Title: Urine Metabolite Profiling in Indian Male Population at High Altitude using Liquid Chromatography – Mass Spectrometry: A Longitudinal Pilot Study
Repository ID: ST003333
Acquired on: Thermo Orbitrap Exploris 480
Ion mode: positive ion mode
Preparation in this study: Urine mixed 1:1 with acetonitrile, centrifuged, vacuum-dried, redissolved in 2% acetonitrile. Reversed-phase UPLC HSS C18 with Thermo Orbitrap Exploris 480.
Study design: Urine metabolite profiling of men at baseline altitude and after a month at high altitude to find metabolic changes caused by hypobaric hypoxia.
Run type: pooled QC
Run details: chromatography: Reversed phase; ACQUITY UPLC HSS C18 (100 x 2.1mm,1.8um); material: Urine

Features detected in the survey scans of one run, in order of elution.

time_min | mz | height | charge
2.83 | 105.0334 | 4.0e6 | -
2.84 | 316.0962 | 1.4e7 | 1
2.86 | 256.1180 | 1.9e7 | 1
2.86 | 325.0530 | 1.2e7 | 1
2.86 | 276.1442 | 1.1e7 | 1
2.86 | 169.0607 | 5.5e6 | 1
2.86 | 272.1241 | 3.2e6 | 1
2.88 | 285.0830 | 3.4e6 | 1
2.88 | 262.1649 | 3.2e6 | 1
2.89 | 127.0389 | 1.5e7 | 1
2.89 | 375.1875 | 3.9e6 | 1
2.91 | 127.0502 | 2.7e6 | -
2.92 | 254.1387 | 1.5e7 | 1
2.92 | 152.0342 | 1.4e7 | 1
2.92 | 124.0393 | 1.3e7 | 1
2.92 | 192.0267 | 4.5e6 | 1
2.92 | 160.0968 | 4.4e6 | 1
2.92 | 344.0976 | 3.3e6 | 1
2.94 | 127.0753 | 6.1e6 | 1
2.94 | 184.1080 | 4.0e6 | 1
2.94 | 185.0784 | 2.5e6 | -
2.96 | 319.0660 | 1.3e7 | 1
2.96 | 354.1297 | 9.4e6 | 1
2.96 | 261.0904 | 7.2e6 | -
2.96 | 104.0706 | 6.2e6 | -
2.96 | 558.2392 | 5.9e6 | 1
2.96 | 143.0339 | 3.8e6 | -
2.96 | 145.0859 | 3.1e6 | -
2.97 | 291.1010 | 3.4e6 | -
2.99 | 169.0971 | 1.3e7 | 1
2.99 | 242.1136 | 4.3e6 | -
3.02 | 211.1077 | 1.6e7 | 1
3.04 | 168.0655 | 1.9e7 | 1
3.04 | 595.2218 | 4.6e6 | 1
3.04 | 270.0043 | 3.5e6 | -
3.05 | 265.0489 | 5.4e6 | -
3.05 | 158.0811 | 5.3e6 | -
3.05 | 267.1339 | 5.3e6 | 1
3.05 | 320.0966 | 2.8e6 | 1
3.07 | 221.0921 | 2.2e7 | 1
